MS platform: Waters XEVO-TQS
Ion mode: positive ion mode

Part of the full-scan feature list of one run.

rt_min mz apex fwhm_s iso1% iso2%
2.53 394.930 2.7e6 25 - -
2.58 134.311 4.1e6 22 - -
2.58 279.317 3.6e6 63 - -
2.58 156.719 2.9e6 32 - -
2.58 237.897 2.9e6 28 - -
2.58 157.295 2.8e6 25 - -
2.58 142.314 2.8e6 16 - -
2.64 119.265 4.8e6 41 - -
2.64 133.735 2.9e6 28 - -
2.64 237.705 2.5e6 19 - -
2.69 134.183 4.7e6 32 - -
2.69 162.417 3.8e6 44 - -
2.69 133.799 3.8e6 22 - -
2.69 134.247 3.6e6 28 - -
2.69 179.895 3.3e6 101 - -
2.69 238.025 3.3e6 25 - -
2.69 180.087 3.2e6 51 - -
2.69 118.625 2.9e6 25 - -
2.69 154.862 2.4e6 19 - -
2.69 278.613 2.3e6 19 - -
2.74 358.569 5.2e6 13 - -
2.74 164.337 5.2e6 19 - -
2.74 118.945 5.1e6 44 - -
2.74 271.891 5.1e6 13 - -
2.74 267.410 4.9e6 13 - -
2.74 360.938 4.8e6 28 - -
2.74 144.491 4.7e6 41 - -
2.74 271.827 4.7e6 41 - -
2.74 358.505 4.7e6 25 - -
2.74 119.009 4.6e6 35 - -
2.74 119.329 4.3e6 19 - -
2.74 272.019 4.3e6 32 - -
2.74 298.010 4.2e6 35 - -
2.74 356.585 4.1e6 38 - -
2.74 271.763 4.1e6 28 - -
2.74 252.429 3.8e6 54 - -
2.74 356.521 3.8e6 13 - -
2.74 356.905 3.8e6 32 - -
2.74 201.342 3.7e6 35 - -
2.74 271.571 3.6e6 13 - -
2.74 147.179 3.5e6 35 - -
2.74 272.211 3.5e6 35 - -
2.74 237.833 3.3e6 28 - -
2.74 297.690 3.2e6 47 - -
2.74 202.366 3.2e6 22 - -
2.74 357.097 3.0e6 13 - -
2.74 146.603 2.9e6 54 - -
2.74 118.689 2.9e6 28 - -
2.74 237.641 2.6e6 32 - -
2.74 180.343 2.2e6 16 - -
2.74 141.545 2.1e6 22 - -
2.74 237.769 2.0e6 19 - -
2.80 179.767 5.1e6 35 - -
2.80 356.777 4.9e6 25 - -
2.80 118.881 4.7e6 60 - -
2.80 356.969 4.6e6 13 - -
2.80 250.445 4.6e6 35 - -
2.80 178.486 4.3e6 25 - -
2.80 359.146 3.8e6 41 - -
2.80 272.147 3.7e6 13 - -
2.80 159.664 3.7e6 32 - -
2.80 118.817 3.7e6 35 - -
2.80 297.754 3.7e6 32 - -
2.80 251.277 3.6e6 75 - -
2.80 253.261 3.6e6 41 - -
2.80 119.393 3.3e6 35 - -
2.80 180.023 3.1e6 98 - -
2.80 278.677 3.0e6 92 - -
2.80 180.215 3.0e6 70 - -
2.80 141.161 3.0e6 35 - -
2.80 361.258 2.8e6 41 - -
2.80 183.032 2.8e6 28 - -
2.80 164.401 2.6e6 25 - -
2.80 180.279 2.3e6 89 - -
2.85 358.697 4.6e6 32 - -
2.85 134.055 3.9e6 19 - -
2.85 271.635 3.9e6 13 - -
2.85 161.072 3.4e6 35 - -
2.85 202.174 3.2e6 47 - -
2.85 123.619 2.7e6 38 - -
2.90 183.224 3.8e6 41 - -
2.90 184.312 3.4e6 47 - -
2.90 140.969 3.1e6 41 - -
2.90 338.789 3.1e6 22 - -
2.90 154.990 3.0e6 28 - -
2.90 179.959 2.8e6 98 - -
2.90 181.623 2.5e6 70 - -
2.90 182.840 2.5e6 41 - -
2.95 180.471 5.2e6 32 - -
2.95 183.992 5.1e6 28 - -
2.95 200.445 4.9e6 25 - -
2.95 123.875 4.8e6 51 - -
2.95 159.920 4.7e6 35 - -
2.95 183.672 4.7e6 38 - -
2.95 338.981 4.6e6 16 - -
2.95 160.112 4.6e6 32 - -
2.95 160.176 4.6e6 35 - -
2.95 158.639 4.6e6 22 - -
2.95 200.509 4.4e6 35 - -
2.95 165.362 4.4e6 44 - -
2.95 338.725 4.3e6 16 - -
2.95 279.061 4.3e6 47 - -
2.95 159.088 4.0e6 22 - -
2.95 338.853 4.0e6 28 - -
2.95 338.661 3.9e6 25 - -
2.95 281.173 3.8e6 28 - -
2.95 338.917 3.8e6 19 - -
2.95 202.046 3.7e6 35 - -
2.95 158.832 3.6e6 13 - -
2.95 157.487 3.5e6 22 - -
2.95 184.376 3.3e6 32 - -
2.95 160.816 3.3e6 22 - -
2.95 339.045 3.3e6 32 - -
2.95 158.768 3.2e6 32 - -
2.95 201.790 3.2e6 38 - -
2.95 165.938 3.0e6 25 - -
2.95 201.918 2.9e6 44 - -
2.95 161.200 2.8e6 44 - -
2.95 201.854 2.8e6 28 - -
2.95 183.288 2.7e6 38 - -
2.95 138.921 2.6e6 35 - -
2.95 185.016 2.3e6 32 - -
3.01 160.048 5.2e6 28 - -
3.01 184.184 4.9e6 32 - -
3.01 174.965 4.8e6 35 - -
3.01 184.120 4.8e6 41 - -
3.01 201.982 4.7e6 32 - -
3.01 159.856 4.7e6 32 - -
3.01 183.864 4.3e6 41 - -
3.01 297.626 4.3e6 38 - -
3.01 123.683 4.1e6 41 - -
3.01 175.157 4.0e6 51 - -
3.01 161.136 3.7e6 32 - -
3.01 202.110 3.7e6 38 - -
3.01 175.221 3.6e6 19 - -
3.01 161.008 3.4e6 41 - -
3.01 246.604 3.3e6 16 - -
3.01 158.960 3.3e6 41 - -
3.01 247.052 3.2e6 13 - -
3.01 160.944 3.2e6 35 - -
3.01 182.904 3.1e6 47 - -
3.01 174.645 2.8e6 41 - -
3.06 246.732 4.7e6 19 - -
3.06 247.116 4.6e6 13 - -
3.06 247.180 4.0e6 16 - -
3.22 304.604 4.1e6 56 - -
3.22 182.776 2.8e6 22 - -
3.22 339.941 2.5e6 25 - -
3.22 271.699 2.2e6 43 - -
3.22 271.635 2.1e6 35 - -
3.22 341.477 2.1e6 84 - -
3.22 341.925 2.1e6 88 - -
3.22 356.457 1.9e6 65 - -
3.22 341.541 1.9e6 88 - -
3.22 339.813 1.8e6 129 - -
3.22 305.436 1.7e6 65 - -
3.27 236.040 2.9e6 32 - -
3.27 304.668 2.6e6 41 - -
3.27 358.441 2.5e6 47 - -
3.27 305.052 2.2e6 22 - -
3.27 359.786 2.1e6 59 - -
3.27 428.793 1.9e6 22 - -
3.27 279.317 1.8e6 97 - -
3.27 254.990 1.6e6 22 - -
3.32 183.032 3.2e6 28 - -
3.32 359.850 2.3e6 88 - -
3.32 341.733 2.1e6 88 - -
3.32 358.377 2.1e6 41 - -
3.32 339.877 1.9e6 69 - -
3.32 341.413 1.8e6 75 - -
3.32 147.244 1.3e6 43 - -
3.38 147.115 3.4e6 22 - -
3.38 341.861 2.6e6 78 - -
3.38 271.891 2.3e6 56 - -
3.38 333.667 2.2e6 65 - -
3.38 254.798 2.0e6 69 - -
3.38 422.456 1.2e6 19 - -
3.38 357.161 1.1e6 28 - -
3.43 358.569 3.1e6 47 - -
3.43 303.772 2.8e6 35 - -
3.43 119.009 2.5e6 43 - -
3.43 251.341 1.7e6 19 - -
3.43 254.926 1.6e6 13 - -
3.43 124.387 1.5e6 81 - -
3.43 359.402 1.3e6 25 - -
3.48 359.210 2.0e6 91 - -
3.48 235.720 1.6e6 25 - -
3.53 138.664 1.5e6 32 - -
3.53 342.245 1.4e6 56 - -
3.53 235.784 1.4e6 32 - -
3.53 98.074 9.6e5 28 - -
3.59 394.994 2.7e6 91 - -
3.64 341.989 2.8e6 16 - -
3.64 421.880 2.2e6 65 - -
3.64 303.708 1.5e6 16 - -
3.64 343.462 1.4e6 91 - -
3.69 394.738 2.5e6 59 - -
3.69 395.058 2.5e6 84 - -
3.69 422.264 2.2e6 97 - -
3.69 304.924 1.8e6 40 - -
